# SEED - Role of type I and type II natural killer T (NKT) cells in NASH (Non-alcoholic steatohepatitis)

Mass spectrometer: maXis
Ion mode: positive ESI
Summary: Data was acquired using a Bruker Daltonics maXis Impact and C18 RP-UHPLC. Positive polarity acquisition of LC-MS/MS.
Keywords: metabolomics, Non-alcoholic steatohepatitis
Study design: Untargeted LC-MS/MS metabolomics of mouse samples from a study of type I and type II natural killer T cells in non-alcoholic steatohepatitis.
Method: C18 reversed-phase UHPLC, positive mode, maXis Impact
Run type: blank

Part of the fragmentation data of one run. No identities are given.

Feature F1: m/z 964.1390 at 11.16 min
> [121.1009]=3
> [133.0859]=3
> [177.1091]=2
> [216.9244]=5
> [226.9541]=7
> [247.2471]=2
> [283.2645]=4
> [296.8718]=2
> [307.2761]=2
> [309.2824]=50
> [310.2847]=14
> [311.2908]=2
> [420.8882]=2
> [931.6355]=3
> [960.1538]=41
> [960.6584]=41
> [961.1551]=19
> [961.6588]=15
> [962.1380]=3
> [962.4036]=3
> [964.1352]=100

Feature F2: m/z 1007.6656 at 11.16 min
> [89.0607]=5
> [133.0885]=5
> [226.9523]=9
> [283.2658]=11
> [307.2676]=5
> [309.2813]=71
> [310.2860]=17
> [362.9303]=4
> [569.3120]=7
> [657.3718]=4
> [919.6093]=5
> [920.1048]=8
> [920.6042]=6
> [941.6293]=6
> [942.1221]=9
> [955.3320]=5
> [963.6299]=6
> [1005.1813]=7
> [1007.6651]=100

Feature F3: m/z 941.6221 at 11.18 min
> [89.0619]=3
> [109.1014]=2
> [133.0866]=3
> [135.1190]=3
> [177.1136]=3
> [216.9264]=3
> [226.9548]=9
> [265.2562]=3
> [283.2735]=3
> [294.9451]=3
> [309.2816]=51
> [310.2854]=9
> [349.1835]=2
> [525.2899]=3
> [862.5692]=3
> [939.6362]=3
> [941.6220]=100

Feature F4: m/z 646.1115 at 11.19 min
> [87.0440]=74
> [90.9784]=71
> [158.9648]=64
> [200.1263]=68
> [203.1284]=54
> [206.8943]=29
> [216.9272]=100
> [226.9561]=53
> [632.4407]=47
> [642.4424]=30
> [643.4352]=96
> [644.4440]=27

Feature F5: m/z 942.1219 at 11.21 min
> [87.0444]=3
> [177.1140]=3
> [226.9546]=9
> [281.2499]=3
> [307.2704]=2
> [309.2822]=40
> [310.2846]=9
> [311.2910]=3
> [353.3126]=3
> [437.2426]=3
> [525.2978]=4
> [569.3278]=3
> [862.5739]=3
> [875.5812]=4
> [876.0961]=4
> [876.5807]=2
> [907.6073]=3
> [939.6514]=4
> [940.3073]=5
> [942.1233]=100

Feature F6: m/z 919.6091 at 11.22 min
> [133.0866]=4
> [216.9254]=6
> [218.9226]=4
> [219.1264]=3
> [226.9553]=9
> [265.2538]=3
> [309.2804]=45
> [310.2891]=9
> [481.2715]=4
> [917.6434]=3
> [919.6082]=100

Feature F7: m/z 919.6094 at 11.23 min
> [216.9234]=7
> [218.9246]=4
> [226.9537]=7
> [309.2819]=30
> [310.2859]=9
> [481.2641]=4
> [525.2952]=3
> [840.5558]=3
> [919.6080]=100

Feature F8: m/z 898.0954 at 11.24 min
> [87.0463]=4
> [226.9554]=18
> [309.2836]=28
> [310.2860]=9
> [863.0885]=3
> [898.0997]=100

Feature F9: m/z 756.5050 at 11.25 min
> [87.0457]=8
> [117.0939]=5
> [157.1251]=5
> [158.9642]=9
> [216.9240]=17
> [218.9219]=8
> [226.9532]=27
> [756.5013]=100

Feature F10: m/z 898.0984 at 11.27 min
> [87.0451]=8
> [158.9665]=6
> [218.9196]=4
> [226.9527]=16
> [265.2544]=5
> [309.2821]=46
> [310.2851]=14
> [354.9013]=4
> [362.9298]=7
> [420.8826]=5
> [815.5530]=4
> [898.0969]=100

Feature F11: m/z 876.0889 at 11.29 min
> [157.1273]=8
> [226.9532]=12
> [283.2675]=6
> [309.2835]=30
> [310.2835]=10
> [821.5643]=5
> [822.2222]=6
> [843.5567]=6
> [872.5778]=25
> [873.0867]=28
> [873.5948]=18
> [874.0868]=10
> [874.5659]=6
> [876.0839]=100

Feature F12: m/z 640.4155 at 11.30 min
> [87.0448]=12
> [90.9773]=6
> [133.0852]=5
> [158.9684]=7
> [200.9524]=9
> [226.9532]=9
> [230.9886]=5
> [637.4262]=6
> [640.4177]=100

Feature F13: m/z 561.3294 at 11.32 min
> [90.9780]=20
> [158.9661]=22
> [184.8903]=4
> [218.9220]=6
> [226.9547]=13
> [309.2822]=14
> [310.3136]=5
> [515.3225]=16
> [516.3239]=5
> [559.3851]=100
> [559.5203]=42
> [561.3318]=92

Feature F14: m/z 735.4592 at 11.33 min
> [158.9644]=29
> [216.9255]=7
> [226.9535]=60
> [294.9445]=12
> [309.2801]=8
> [362.9346]=6
> [430.9175]=6
> [698.4611]=7
> [733.4391]=7
> [733.4946]=29
> [735.4594]=100

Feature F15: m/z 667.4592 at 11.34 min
> [87.0446]=22
> [90.9761]=13
> [145.0873]=6
> [158.9650]=34
> [163.0005]=5
> [175.1319]=5
> [200.9554]=7
> [203.1276]=8
> [216.9256]=5
> [226.9541]=86
> [283.2678]=6
> [294.9437]=4
> [646.4316]=7
> [647.4427]=4
> [647.7690]=4
> [667.4564]=100

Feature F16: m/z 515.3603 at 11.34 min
> [158.9701]=5
> [184.8915]=6
> [216.9292]=6
> [226.9528]=5
> [309.2867]=5
> [469.3206]=6
> [512.3588]=6
> [513.3484]=11
> [513.4248]=7
> [515.3587]=100

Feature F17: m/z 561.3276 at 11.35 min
> [90.9785]=9
> [158.9659]=27
> [163.0002]=5
> [226.9520]=10
> [282.2806]=5
> [309.2834]=13
> [515.3218]=11
> [516.3271]=5
> [559.2946]=4
> [559.3842]=95
> [559.5211]=49
> [561.3301]=100

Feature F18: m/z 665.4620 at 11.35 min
> [87.0445]=23
> [90.9770]=15
> [158.9662]=36
> [203.1324]=10
> [216.9185]=6
> [226.9537]=100
> [261.1787]=6
> [294.9412]=8
> [362.9259]=12
> [417.2532]=6
> [651.7676]=11
> [663.4189]=9
> [663.4606]=14

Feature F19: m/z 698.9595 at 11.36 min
> [87.0447]=14
> [90.9774]=20
> [158.9649]=53
> [216.9261]=7
> [226.9539]=100
> [309.2843]=17
> [362.9280]=8
> [697.3595]=8
> [698.9585]=98

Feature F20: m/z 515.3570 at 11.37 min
> [90.9753]=4
> [107.9710]=4
> [158.9653]=9
> [184.8898]=5
> [226.9522]=5
> [469.3159]=9
> [512.3510]=4
> [513.3427]=5
> [515.3593]=100

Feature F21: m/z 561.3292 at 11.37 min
> [90.9775]=17
> [158.9653]=26
> [218.9256]=7
> [226.9524]=9
> [282.2825]=9
> [299.3116]=5
> [309.2813]=11
> [457.2757]=4
> [515.3245]=12
> [516.3235]=4
> [559.3870]=83
> [559.5237]=39
> [561.3291]=100

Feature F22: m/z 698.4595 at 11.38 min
> [87.0464]=7
> [90.9765]=10
> [158.9661]=37
> [216.9226]=5
> [218.9191]=8
> [226.9539]=62
> [309.2788]=6
> [675.4739]=6
> [675.9444]=6
> [698.4573]=100

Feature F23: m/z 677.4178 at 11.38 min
> [90.9783]=7
> [107.9652]=7
> [158.9645]=8
> [216.9233]=12
> [226.9543]=6
> [309.2832]=11
> [675.4548]=25
> [677.4167]=100

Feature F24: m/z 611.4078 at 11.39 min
> [87.0445]=12
> [158.9683]=11
> [200.9530]=9
> [216.9245]=6
> [226.9535]=9
> [283.2718]=6
> [309.2810]=13
> [588.3978]=7
> [609.0674]=5
> [609.3197]=8
> [609.7458]=5
> [611.3987]=100

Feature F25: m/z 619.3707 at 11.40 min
> [158.9664]=5
> [216.9219]=5
> [218.9205]=4
> [226.9538]=10
> [475.9962]=7
> [477.9970]=7
> [540.0137]=25
> [558.0228]=12
> [573.3596]=6
> [616.4168]=4
> [616.5971]=6
> [617.3733]=6
> [617.4132]=17
> [619.3726]=100

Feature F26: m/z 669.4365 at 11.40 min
> [87.0444]=11
> [90.9776]=6
> [158.9653]=15
> [226.9530]=28
> [283.2677]=3
> [651.4481]=3
> [666.7790]=61
> [667.1141]=100
> [667.4509]=81
> [667.7890]=43
> [669.4382]=42

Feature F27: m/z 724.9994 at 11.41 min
> [87.0457]=62
> [90.9774]=15
> [117.0923]=20
> [158.9625]=42
> [200.1218]=17
> [203.1280]=15
> [216.9256]=100
> [218.9196]=26
> [226.9538]=99
> [309.2776]=26
> [310.2832]=17
> [352.9021]=23
> [457.2849]=16
> [704.4691]=30
> [721.4899]=23
> [722.4893]=15

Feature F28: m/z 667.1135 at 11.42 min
> [81.0339]=2
> [87.0447]=21
> [90.9787]=4
> [117.0910]=5
> [158.9654]=22
> [175.1365]=2
> [203.1285]=4
> [226.9537]=36
> [233.1780]=3
> [255.1582]=2
> [324.9124]=2
> [341.2047]=2
> [385.2329]=3
> [399.2400]=2
> [647.4312]=3
> [649.4105]=2
> [651.4393]=4
> [651.7745]=3
> [652.1169]=4
> [652.4442]=2
> [663.4553]=2
> [667.1123]=100

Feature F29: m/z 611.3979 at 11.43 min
> [80.9502]=84
> [87.0449]=95
> [158.9670]=86
> [200.9544]=70
> [216.9244]=70
> [226.9522]=74
> [283.2698]=80
> [309.2830]=100
> [310.3090]=70
> [609.3226]=68

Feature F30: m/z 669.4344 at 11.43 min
> [87.0439]=6
> [158.9643]=9
> [226.9523]=16
> [651.7863]=5
> [666.7786]=68
> [667.1129]=100
> [667.4506]=70
> [667.7865]=40
> [669.4389]=29

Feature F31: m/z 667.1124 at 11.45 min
> [87.0446]=21
> [90.9772]=12
> [158.9648]=16
> [175.1348]=3
> [200.1238]=4
> [203.1300]=5
> [226.9529]=29
> [261.1747]=4
> [294.9430]=2
> [359.2060]=4
> [362.9268]=3
> [417.2459]=3
> [646.4392]=2
> [651.4352]=3
> [651.7898]=3
> [652.1097]=2
> [667.1115]=100

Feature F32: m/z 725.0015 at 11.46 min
> [87.0454]=80
> [117.0928]=16
> [158.9657]=40
> [216.9236]=71
> [218.9200]=35
> [226.9527]=100
> [309.2851]=34
> [352.9031]=25
> [685.4398]=20
> [704.9811]=15
> [705.4789]=21
> [705.8082]=16
> [721.4736]=24

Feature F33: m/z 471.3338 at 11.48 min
> [469.3148]=6
> [471.3331]=100

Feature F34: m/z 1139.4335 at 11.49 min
> [265.2471]=4
> [283.2672]=25
> [309.2809]=100
> [310.2845]=25
> [362.9333]=4
> [437.2392]=4
> [481.2695]=4
> [569.3159]=4
> [613.3533]=4
> [701.4915]=4
> [745.5059]=4
> [833.5732]=4
> [1087.0768]=5
> [1096.0623]=4
> [1115.7489]=4
> [1116.0817]=4
> [1116.4102]=4
> [1116.7473]=4
> [1117.7742]=4
> [1137.4675]=4
> [1137.7866]=4
> [1139.4280]=18

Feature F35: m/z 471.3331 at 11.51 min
> [135.0052]=5
> [158.9711]=3
> [469.3669]=4
> [471.3340]=100

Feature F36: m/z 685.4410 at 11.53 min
> [87.0436]=2
> [158.9661]=4
> [216.9256]=5
> [218.9181]=2
> [226.9526]=5
> [683.4478]=5
> [685.4425]=100

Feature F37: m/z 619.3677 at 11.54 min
> [80.9500]=4
> [90.9782]=7
> [158.9640]=7
> [216.9237]=4
> [226.9524]=7
> [331.9577]=7
> [413.9817]=6
> [475.9984]=8
> [477.9978]=8
> [540.0120]=16
> [558.0313]=6
> [573.3668]=14
> [575.3835]=4
> [616.4038]=6
> [616.4607]=4
> [616.5894]=7
> [617.4145]=17
> [619.3694]=100

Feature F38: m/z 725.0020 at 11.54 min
> [87.0445]=6
> [90.9782]=3
> [158.9662]=6
> [216.9226]=12
> [226.9522]=20
> [309.2809]=3
> [685.4414]=100
> [686.4454]=34
> [687.4507]=7

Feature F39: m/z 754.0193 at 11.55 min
> [87.0443]=24
> [158.9657]=48
> [216.9232]=100
> [218.9182]=19
> [226.9522]=70
> [283.2663]=21
> [752.4933]=17

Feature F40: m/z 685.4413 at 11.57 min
> [87.0446]=5
> [133.0854]=4
> [158.9685]=3
> [216.9230]=7
> [218.9209]=3
> [226.9542]=7
> [559.5271]=3
> [683.4429]=8
> [685.4420]=100

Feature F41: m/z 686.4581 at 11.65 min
> [81.0304]=2
> [87.0452]=10
> [90.9789]=2
> [158.9633]=3
> [175.1314]=2
> [203.1289]=4
> [216.9226]=2
> [226.9538]=8
> [233.1774]=2
> [261.1693]=2
> [283.2655]=2
> [341.1909]=2
> [533.3344]=2
> [568.3776]=2
> [667.7816]=2
> [670.7862]=3
> [671.1151]=2
> [671.4519]=2
> [683.4537]=4
> [683.9557]=2
> [684.4497]=2
> [686.4564]=100

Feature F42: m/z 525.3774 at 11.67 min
> [158.9650]=9
> [184.8906]=5
> [252.8708]=3
> [522.6000]=5
> [523.2761]=15
> [523.3629]=84
> [523.5991]=6
> [525.3782]=100

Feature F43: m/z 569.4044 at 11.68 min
> [90.9771]=17
> [158.9653]=32
> [184.8922]=4
> [226.9528]=50
> [567.2653]=4
> [567.3055]=11
> [567.3881]=98
> [569.4042]=100

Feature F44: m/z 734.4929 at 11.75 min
> [90.9772]=9
> [131.0349]=4
> [158.9642]=20
> [216.9243]=4
> [226.9531]=58
> [294.9430]=12
> [309.2828]=35
> [310.2784]=6
> [362.9284]=9
> [430.9187]=5
> [698.4494]=6
> [698.9499]=4
> [731.4674]=5
> [732.4973]=4
> [734.4931]=100

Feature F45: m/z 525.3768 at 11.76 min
> [90.9790]=4
> [158.9636]=4
> [184.8880]=11
> [218.9208]=3
> [252.8767]=4
> [320.8654]=4
> [509.2559]=5
> [522.3455]=3
> [522.5983]=8
> [523.2220]=5
> [523.2682]=16
> [523.3632]=100
> [523.5999]=3
> [525.3796]=99

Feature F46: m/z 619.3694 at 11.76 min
> [90.9774]=5
> [158.9650]=19
> [218.9200]=6
> [226.9517]=9
> [455.9891]=4
> [477.9970]=11
> [540.0079]=15
> [558.0240]=7
> [573.3690]=7
> [616.4150]=10
> [616.5809]=8
> [617.4097]=34
> [619.3729]=100

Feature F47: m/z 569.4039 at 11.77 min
> [90.9767]=9
> [158.9643]=32
> [184.8934]=3
> [226.9535]=47
> [567.3057]=13
> [567.3883]=87
> [567.8659]=5
> [569.4025]=100

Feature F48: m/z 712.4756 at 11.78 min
> [121.1018]=2
> [158.9645]=3
> [216.9214]=4
> [226.9536]=4
> [265.2565]=3
> [309.2799]=27
> [310.2879]=5
> [686.1282]=2
> [686.4581]=8
> [686.8022]=5
> [687.1331]=4
> [709.4816]=6
> [709.8026]=2
> [709.8448]=2
> [710.1509]=3
> [710.4943]=2
> [710.8428]=2
> [712.4784]=100

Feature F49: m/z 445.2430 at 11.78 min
> [90.9775]=4
> [107.9661]=4
> [158.9649]=16
> [341.1954]=8
> [399.2391]=23
> [400.2444]=7
> [443.3025]=16
> [443.3299]=17
> [445.2429]=100

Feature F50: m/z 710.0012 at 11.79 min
> [90.9762]=10
> [135.1154]=7
> [200.9527]=20
> [226.9539]=18
> [265.2570]=7
> [283.2759]=8
> [309.2802]=100
> [310.2824]=27
> [352.8058]=7
> [686.1223]=14
> [686.4681]=20
> [686.7989]=18
> [687.1337]=23
> [687.4740]=10
> [687.8060]=7
> [706.4756]=16
> [707.4546]=15
> [708.4838]=7

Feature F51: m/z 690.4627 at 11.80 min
> [90.9772]=3
> [158.9647]=10
> [216.9241]=8
> [226.9530]=18
> [284.8153]=5
> [309.2805]=23
> [310.2817]=5
> [352.8031]=3
> [352.9047]=3
> [666.7716]=3
> [686.7993]=26
> [687.1371]=46
> [687.3719]=4
> [687.4698]=35
> [687.8062]=13
> [688.1438]=3
> [688.4810]=4
> [690.4650]=100

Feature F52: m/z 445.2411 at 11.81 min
> [90.9772]=11
> [158.9644]=10
> [172.9829]=5
> [226.9512]=5
> [399.2360]=30
> [443.2994]=10
> [443.3336]=15
> [445.2422]=100

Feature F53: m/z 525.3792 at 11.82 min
> [184.8924]=10
> [226.9506]=5
> [252.8771]=5
> [522.6025]=5
> [523.2740]=17
> [523.3624]=97
> [523.6099]=9
> [525.3775]=100

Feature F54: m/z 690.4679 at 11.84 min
> [87.0460]=5
> [90.9765]=4
> [158.9654]=9
> [216.9239]=11
> [226.9543]=16
> [265.2552]=3
> [309.2797]=19
> [310.2825]=4
> [686.4489]=4
> [686.8022]=14
> [687.1394]=28
> [687.3805]=4
> [687.4741]=22
> [687.8127]=7
> [688.1383]=4
> [688.4182]=3
> [688.4719]=4
> [690.4653]=100

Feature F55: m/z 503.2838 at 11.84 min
> [90.9783]=4
> [162.9993]=7
> [184.8862]=10
> [252.8800]=6
> [437.2409]=7
> [457.2812]=19
> [458.2850]=8
> [501.3671]=11
> [503.2861]=100

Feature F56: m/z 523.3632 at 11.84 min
> [158.9648]=6
> [184.8882]=7
> [252.8780]=7
> [309.2858]=4
> [521.2579]=7
> [523.3640]=100

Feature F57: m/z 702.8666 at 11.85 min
> [87.0449]=15
> [90.9775]=11
> [158.9648]=21
> [226.9523]=100
> [294.9445]=7
> [362.9269]=11
> [430.9174]=7
> [669.4348]=6
> [690.1305]=6
> [699.4642]=24
> [699.9457]=7
> [700.4265]=5
> [700.4786]=13

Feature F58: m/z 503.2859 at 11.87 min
> [158.9625]=5
> [162.9991]=8
> [184.8897]=13
> [252.8826]=6
> [309.2900]=4
> [457.2818]=17
> [458.2839]=4
> [500.3664]=8
> [501.3378]=8
> [503.2877]=100

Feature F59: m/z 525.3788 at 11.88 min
> [158.9656]=9
> [184.8899]=3
> [252.8730]=4
> [509.2593]=3
> [522.5983]=9
> [523.2761]=11
> [523.3641]=84
> [523.4727]=3
> [523.6052]=3
> [525.3795]=100

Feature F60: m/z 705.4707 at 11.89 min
> [87.0445]=11
> [90.9760]=6
> [117.0898]=3
> [158.9636]=14
> [200.1204]=4
> [203.1338]=4
> [226.9529]=43
> [294.9419]=3
> [316.2109]=2
> [362.9275]=4
> [430.9115]=3
> [591.3939]=3
> [669.4387]=5
> [669.9410]=3
> [686.1172]=4
> [686.4928]=2
> [686.8011]=3
> [690.1307]=4
> [690.4755]=5
> [702.4852]=7
> [703.4762]=5
> [705.4712]=100

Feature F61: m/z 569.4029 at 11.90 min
> [90.9756]=13
> [158.9646]=42
> [162.9981]=4
> [226.9515]=49
> [227.9564]=3
> [527.3492]=3
> [567.3075]=11
> [567.3893]=83
> [567.8689]=3
> [569.4028]=100

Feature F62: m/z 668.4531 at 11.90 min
> [87.0432]=6
> [90.9775]=18
> [158.9639]=39
> [162.9968]=4
> [226.9525]=100
> [228.9587]=5
> [283.2659]=8
> [309.2809]=11
> [647.4339]=4
> [666.7775]=13
> [668.4484]=44

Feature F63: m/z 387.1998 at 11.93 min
> [89.0557]=5
> [184.8903]=11
> [283.1512]=7
> [341.1926]=20
> [342.1949]=5
> [385.2572]=27
> [387.2006]=100
